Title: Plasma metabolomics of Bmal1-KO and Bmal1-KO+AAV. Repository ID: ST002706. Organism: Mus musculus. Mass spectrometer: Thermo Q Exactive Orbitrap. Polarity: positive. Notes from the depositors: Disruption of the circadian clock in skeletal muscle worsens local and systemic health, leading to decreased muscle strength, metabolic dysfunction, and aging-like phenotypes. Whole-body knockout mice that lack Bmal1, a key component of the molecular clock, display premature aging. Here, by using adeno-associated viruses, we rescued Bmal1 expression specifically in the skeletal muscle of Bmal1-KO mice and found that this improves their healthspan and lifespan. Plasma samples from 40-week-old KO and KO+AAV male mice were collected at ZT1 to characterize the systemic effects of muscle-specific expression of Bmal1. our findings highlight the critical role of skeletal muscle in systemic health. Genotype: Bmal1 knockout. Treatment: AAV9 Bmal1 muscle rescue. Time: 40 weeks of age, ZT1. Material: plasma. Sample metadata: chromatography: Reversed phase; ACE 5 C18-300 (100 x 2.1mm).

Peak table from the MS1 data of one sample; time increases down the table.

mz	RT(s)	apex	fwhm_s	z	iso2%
586.722	43	2.2e5	1	-	-
696.691	43	2.0e5	1	-	-
546.741	43	1.9e5	1	-	-
670.686	43	1.9e5	1	-	-
610.732	43	1.9e5	1	-	-
488.782	43	1.9e5	1	-	-
626.706	43	1.8e5	1	-	-
584.724	43	1.7e5	1	-	-
688.657	43	1.6e5	1	-	-
472.806	43	1.2e5	1	-	-
346.861	43	1.2e5	1	-	-
292.851	43	1.0e6	2	-	-
434.771	43	8.8e5	2	-	-
432.774	43	8.3e5	2	-	-
402.822	43	7.0e5	1	-	-
274.881	43	6.9e5	1	-	-
276.878	43	6.2e5	1	-	-
476.756	43	5.7e5	2	-	-
332.839	43	5.7e5	1	-	-
502.758	43	4.7e5	1	-	-
420.794	43	4.4e5	1	-	-
544.742	43	4.2e5	1	-	-
150.932	43	4.1e5	2	-	-
436.768	43	3.9e5	2	-	-
560.717	43	3.6e5	1	-	-
478.753	43	3.1e5	2	-	-
542.745	43	2.9e5	1	-	-
618.675	43	2.8e5	1	-	-
518.736	43	2.8e5	1	-	-
602.699	43	2.7e5	1	-	-
558.720	43	2.6e5	1	-	-
516.737	43	2.6e5	1	-	-
562.714	43	2.2e5	1	-	-
660.657	43	2.0e5	1	-	-
604.698	43	1.7e5	1	-	-
177.061	43	1.7e5	1	-	-
600.703	43	1.6e5	1	-	-
504.756	43	1.6e5	1	-	-
211.191	43	1.5e5	2	-	-
744.622	43	1.3e5	1	-	-
348.813	43	1.0e6	2	-	-
308.825	43	6.9e5	2	-	-
164.909	43	6.2e5	2	-	-
392.793	43	6.2e5	1	-	-
492.730	43	5.8e5	2	-	-
390.794	43	5.2e5	2	-	-
334.836	43	5.0e5	1	-	-
210.887	43	4.4e5	2	-	-
474.758	43	4.3e5	2	-	-
352.807	43	4.1e5	2	-	-
534.713	43	3.9e5	2	-	-
490.732	43	3.7e5	2	-	-
494.727	43	3.1e5	2	-	-
552.685	43	3.0e5	2	-	-
576.692	43	3.0e5	1	-	-
532.716	43	3.0e5	1	-	-
634.650	43	2.9e5	1	-	-
592.670	43	2.8e5	2	-	-
536.711	43	2.6e5	1	-	-
193.035	43	2.0e5	1	-	-
676.633	43	2.0e5	1	-	-
692.608	43	1.9e5	1	-	-
620.673	43	1.9e5	1	-	-
578.690	43	1.9e5	2	-	-
336.833	43	1.8e5	1	-	-
652.622	43	1.8e5	2	-	-
678.630	43	1.7e5	1	-	-
574.694	43	1.7e5	1	-	-
520.734	43	1.6e5	1	-	-
636.649	43	1.6e5	2	-	-
470.721	43	1.6e5	2	-	-
718.616	43	1.5e5	1	-	-
736.586	43	1.5e5	1	-	-
616.676	43	1.5e5	2	-	-
734.591	43	1.4e5	1	-	-
590.671	43	1.3e5	1	-	-
778.566	43	1.1e5	1	-	-
538.707	43	1.0e5	1	-	-
366.784	43	1.0e6	2	-	-
364.787	43	9.2e5	2	-	-
406.771	43	9.2e5	2	-	-
306.828	43	8.1e5	2	-	-
466.726	43	6.9e5	2	-	-
426.740	43	6.7e5	2	-	-
410.765	43	6.2e5	2	-	-
450.747	43	5.6e5	2	-	-
550.688	43	4.5e5	2	-	-
508.705	43	4.5e5	2	-	-
468.724	43	4.3e5	2	-	-
540.659	43	4.3e5	2	-	-
324.807	43	4.3e5	2	-	-
368.781	43	4.1e5	2	-	-
448.749	43	4.0e5	2	-	-
464.729	43	3.8e5	2	-	-
608.646	43	3.1e5	2	-	-
526.681	43	3.1e5	2	-	-
566.663	43	3.0e5	2	-	-
452.745	43	3.0e5	2	-	-
166.906	43	2.9e5	2	-	-
322.808	43	2.7e5	2	-	-
626.619	43	2.7e5	2	-	-
510.702	43	2.6e5	2	-	-
610.643	43	2.5e5	2	-	-
506.707	43	2.4e5	2	-	-
548.691	43	2.4e5	2	-	-
594.669	43	2.2e5	2	-	-
666.603	43	2.1e5	1	-	-
650.626	43	2.0e5	2	-	-
694.605	43	1.9e5	1	-	-
564.665	43	1.9e5	2	-	-
668.599	43	1.8e5	1	-	-
310.823	43	1.8e5	2	-	-
724.561	43	1.7e5	1	-	-
606.649	43	1.5e5	1	-	-
726.559	43	1.5e5	1	-	-
710.581	43	1.4e5	1	-	-
528.678	43	1.4e5	1	-	-
826.493	43	1.4e5	1	-	-
768.537	43	1.3e5	1	-	-
752.564	43	1.3e5	1	-	-
286.817	43	1.2e5	2	-	-
644.592	43	1.2e5	1	-	-
554.682	43	1.2e5	1	-	-
686.574	43	1.1e5	1	-	-
612.640	43	1.1e5	1	-	-
398.739	44	9.0e5	2	-	-
422.745	44	8.8e5	2	-	-
440.717	44	8.5e5	2	-	-
338.784	44	7.6e5	2	-	-
482.701	44	7.6e5	2	-	-
284.820	44	7.2e5	2	-	-
300.794	44	6.7e5	2	-	-
382.759	44	6.0e5	2	-	-
342.778	44	5.7e5	2	-	-
400.736	44	5.6e5	2	-	-
498.675	44	5.1e5	2	-	-
442.714	44	5.0e5	2	-	-
438.719	44	4.9e5	2	-	-
396.742	44	4.9e5	2	-	-
191.076	44	4.8e5	2	-	-
484.698	44	4.7e5	2	-	-
542.656	44	3.9e5	2	-	-
524.683	44	3.9e5	2	-	-
480.703	44	3.8e5	2	-	-
558.631	44	3.5e5	2	-	-
568.660	44	3.0e5	2	-	-
384.757	44	3.0e5	2	-	-
600.614	44	2.7e5	2	-	-
624.620	44	2.7e5	2	-	-
584.639	44	2.7e5	2	-	-
268.845	44	2.6e5	2	-	-
582.640	44	2.6e5	2	-	-
642.594	44	2.4e5	2	-	-
402.733	44	2.2e5	2	-	-
522.685	44	2.1e5	2	-	-
428.736	44	2.1e5	2	2	-
538.661	44	2.1e5	2	-	-
544.653	44	2.0e5	2	-	-
554.635	44	1.9e5	2	-	-
684.576	44	1.7e5	1	-	-
360.749	44	1.7e5	2	-	-
486.694	44	1.7e5	2	-	-
682.579	44	1.7e5	1	-	-
716.528	44	1.6e5	1	-	-
602.611	44	1.6e5	2	-	-
700.551	44	1.6e5	1	-	-
444.711	44	1.6e5	2	-	-
576.604	44	1.5e5	2	-	-
412.760	44	1.5e5	2	-	-
344.775	44	1.5e5	1	-	-
586.635	44	1.4e5	1	-	-
742.532	44	1.4e5	1	-	-
596.618	44	1.4e5	1	-	-
698.553	44	1.3e5	1	-	-
810.519	44	1.2e5	1	-	-
570.658	44	1.2e5	1	-	-
708.584	44	1.1e5	1	-	-
800.490	44	1.0e5	1	-	-
356.755	44	9.5e5	2	-	-
416.711	44	7.1e5	2	-	-
207.050	44	7.0e5	2	-	-
412.716	44	6.3e5	2	-	-
358.752	44	5.9e5	2	-	-
120.003	44	4.0e5	2	-	-
454.697	44	3.4e5	2	-	-
151.951	44	3.1e5	1	-	-
180.883	44	3.1e5	2	-	-
598.617	44	2.8e5	2	-	-
658.570	44	2.2e5	1	-	-
632.564	44	2.0e5	2	-	-
182.880	44	1.7e5	2	-	-
656.573	44	1.6e5	1	-	-
560.627	44	1.5e5	1	-	-
234.804	44	1.3e5	3	-	-
714.528	44	1.1e5	1	-	-
258.808	44	8.2e5	2	-	-
312.772	44	6.6e5	2	-	-
380.761	44	4.7e5	2	-	-
316.767	44	3.8e5	2	-	-
284.001	44	3.7e5	1	-	-
351.988	44	3.6e5	1	-	-
496.678	44	2.6e5	2	-	-
299.975	44	2.6e5	1	-	-
476.666	44	2.5e5	2	-	-
470.675	44	2.4e5	2	-	-
640.596	44	2.2e5	2	-	-
268.027	44	2.1e5	1	-	-
502.669	44	1.7e5	1	-	-
634.562	44	1.7e5	1	-	-
118.889	44	1.7e5	2	-	-
79.990	44	1.6e5	4	-	-
618.586	44	1.5e5	1	-	-
84.912	44	1.3e5	2	-	-
758.510	44	1.2e5	1	-	-
430.688	44	8.7e5	2	-	-
314.770	44	7.9e5	2	-	-
372.729	44	7.3e5	2	-	-
354.758	44	7.1e5	2	-	-
472.672	44	6.1e5	2	-	-
100.917	44	6.0e5	3	-	-
456.696	44	5.7e5	2	-	-
370.732	44	5.1e5	2	-	-
374.726	44	4.9e5	1	-	-
458.693	44	4.7e5	2	-	-
428.691	44	4.6e5	2	-	-
490.644	44	4.1e5	2	-	-
500.672	44	3.9e5	2	-	-
556.634	44	3.8e5	2	-	-
418.707	44	3.3e5	2	-	-
514.652	44	3.2e5	2	-	-
530.630	44	3.1e5	2	-	-
548.602	44	2.9e5	2	-	-
434.682	44	2.9e5	2	-	-
516.650	44	2.9e5	2	-	-
616.589	44	2.8e5	2	-	-
135.977	44	2.6e5	2	-	-
336.014	44	2.6e5	1	-	-
574.607	44	2.4e5	2	-	-
614.592	44	2.4e5	2	-	-
572.609	44	2.3e5	1	-	-
262.757	44	2.3e5	2	-	-
630.566	44	2.1e5	1	-	-
192.998	44	2.0e5	2	-	-
260.760	44	2.0e5	2	-	-
648.540	44	1.9e5	1	-	-
674.546	44	1.8e5	1	-	-
460.690	44	1.8e5	2	-	-
181.961	44	1.7e5	1	-	-
512.655	44	1.6e5	1	-	-
518.648	44	1.5e5	2	-	-
690.520	44	1.4e5	1	-	-
177.024	44	1.3e5	2	-	-
850.414	44	1.3e5	1	-	-
748.478	44	1.2e5	1	-	-
680.491	44	1.2e5	1	-	-
688.524	44	1.2e5	1	-	-
367.962	44	1.1e5	1	-	-
774.484	44	1.1e5	1	-	-
432.685	44	6.5e5	2	-	-
248.781	44	5.8e5	2	-	-
474.669	44	4.9e5	2	-	-
488.646	44	4.7e5	2	-	-
532.627	44	2.9e5	2	-	-
546.604	44	2.7e5	2	-	-
486.649	44	2.4e5	2	-	-
492.640	44	2.2e5	2	-	-
564.579	44	2.1e5	2	-	-
550.598	44	2.1e5	2	-	-
590.585	44	2.0e5	2	-	-
562.580	44	2.0e5	2	-	-
606.561	44	1.8e5	1	-	-
604.563	44	1.8e5	1	-	-
588.586	44	1.7e5	2	-	-
608.557	44	1.7e5	1	-	-
534.624	44	1.7e5	2	-	-
236.079	44	1.6e5	1	-	-
592.581	44	1.4e5	2	-	-
528.632	44	1.4e5	2	-	-
376.724	44	1.3e5	2	-	-
502.627	44	1.3e5	2	-	-
666.514	44	1.3e5	1	-	-
215.079	44	1.3e5	1	-	-
650.538	44	1.2e5	1	-	-
646.542	44	1.1e5	1	-	-
692.515	44	1.1e5	1	-	-
544.607	44	1.1e5	1	-	-
622.536	45	1.8e5	2	-	-
566.575	45	1.6e5	2	-	-
624.534	45	1.5e5	2	-	-
620.538	45	1.5e5	1	-	-
250.778	45	1.4e5	2	-	-
682.490	45	1.2e5	1	-	-
264.755	45	1.2e5	2	-	-
188.825	45	6.3e5	2	-	-
320.716	45	5.5e5	2	-	-
292.762	45	4.8e5	2	-	-
308.736	45	3.7e5	2	-	-
318.719	45	3.6e5	2	-	-
378.674	45	3.4e5	2	-	-
506.621	45	3.4e5	2	-	-
322.713	45	3.3e5	2	-	-
504.623	45	3.2e5	2	-	-
654.489	45	3.0e5	1	-	-
552.549	45	2.8e5	1	-	-
444.668	45	2.5e5	3	-	-
508.619	45	2.3e5	2	-	-
830.361	45	1.9e5	1	-	-
190.822	45	1.8e5	2	-	-
636.514	45	1.8e5	1	-	-
454.603	45	1.5e5	1	-	-
728.418	45	1.3e5	1	-	-
452.660	45	1.1e5	1	-	-
362.700	45	8.8e5	1	-	-
390.708	45	8.6e5	1	-	-
464.640	45	8.6e5	1	-	-
462.643	45	8.6e5	1	-	-
186.828	45	7.9e5	2	-	-
174.848	45	7.7e5	3	-	-
480.614	45	7.4e5	1	-	-
478.617	45	7.4e5	1	-	-
258.817	45	7.2e5	1	-	-
332.749	45	7.2e5	1	-	-
402.687	45	7.1e5	1	-	-
446.666	45	7.0e5	2	-	-
364.697	45	6.8e5	1	-	-
328.755	45	6.8e5	1	-	-
408.679	45	6.7e5	1	-	-
538.573	45	6.2e5	1	-	-
418.661	45	6.2e5	1	-	-
448.663	45	6.1e5	2	-	-
344.729	45	6.0e5	1	-	-
109.076	45	5.8e5	1	-	-
522.599	45	5.7e5	1	-	-
466.638	45	5.7e5	1	-	-
520.601	45	5.6e5	1	-	-
436.633	45	5.5e5	1	-	-
438.630	45	5.2e5	1	-	-
424.652	45	5.1e5	1	-	-
386.712	45	5.0e5	1	-	-
482.611	45	4.7e5	1	-	-
536.576	45	4.6e5	1	-	-
360.703	45	4.3e5	2	-	-
524.596	45	4.2e5	1	-	-
276.788	45	4.0e5	2	-	-
496.589	45	4.0e5	1	-	-
494.591	45	4.0e5	1	-	-
540.570	45	4.0e5	1	-	-
392.705	45	3.7e5	1	-	-
76.040	45	3.6e5	2	-	-
580.556	45	3.6e5	1	-	-
598.527	45	3.5e5	1	-	-
554.546	45	3.5e5	1	-	-
596.530	45	3.5e5	1	-	-
460.646	45	3.5e5	1	-	-
450.661	45	3.3e5	2	-	-
498.585	45	3.1e5	1	-	-
556.544	45	3.1e5	1	-	-
612.506	45	3.0e5	1	-	-
172.001	45	3.0e5	1	-	-
142.900	45	2.9e5	3	-	-
594.534	45	2.8e5	1	-	-
582.554	45	2.8e5	1	-	-
316.776	45	2.8e5	1	-	-
440.627	45	2.7e5	1	-	-
614.502	45	2.6e5	1	-	-
380.671	45	2.6e5	2	-	-
165.987	45	2.6e5	2	-	-
638.513	45	2.6e5	1	-	-
656.486	45	2.5e5	1	-	-
366.695	45	2.5e5	1	-	-
434.635	45	2.4e5	1	-	-
640.513	45	2.4e5	1	-	-
334.746	45	2.4e5	2	-	-
578.558	45	2.3e5	2	-	-
672.460	45	2.2e5	1	-	-
518.605	45	2.2e5	1	-	-
426.650	45	2.2e5	1	-	-
468.634	45	2.2e5	1	-	-
419.790	45	2.1e5	1	-	-
484.609	45	2.0e5	1	-	-
493.722	45	1.9e5	1	-	-
846.334	45	1.9e5	1	-	-
600.524	45	1.9e5	1	-	-
376.677	45	1.8e5	1	-	-
610.507	45	1.8e5	1	-	-
526.592	45	1.8e5	1	-	-
128.032	45	1.8e5	1	-	-
410.676	45	1.8e5	1	-	-
572.518	45	1.6e5	1	-	-
495.719	45	1.6e5	1	-	-
848.332	45	1.6e5	1	-	-
862.308	45	1.6e5	1	-	-
273.972	45	1.5e5	1	-	-
558.541	45	1.4e5	1	-	-
492.593	45	1.4e5	1	-	-
628.479	45	1.4e5	1	-	-
393.779	45	1.3e5	1	-	-
832.357	45	1.3e5	1	-	-
184.108	45	1.0e6	1	-	-
118.086	45	9.9e5	1	-	-
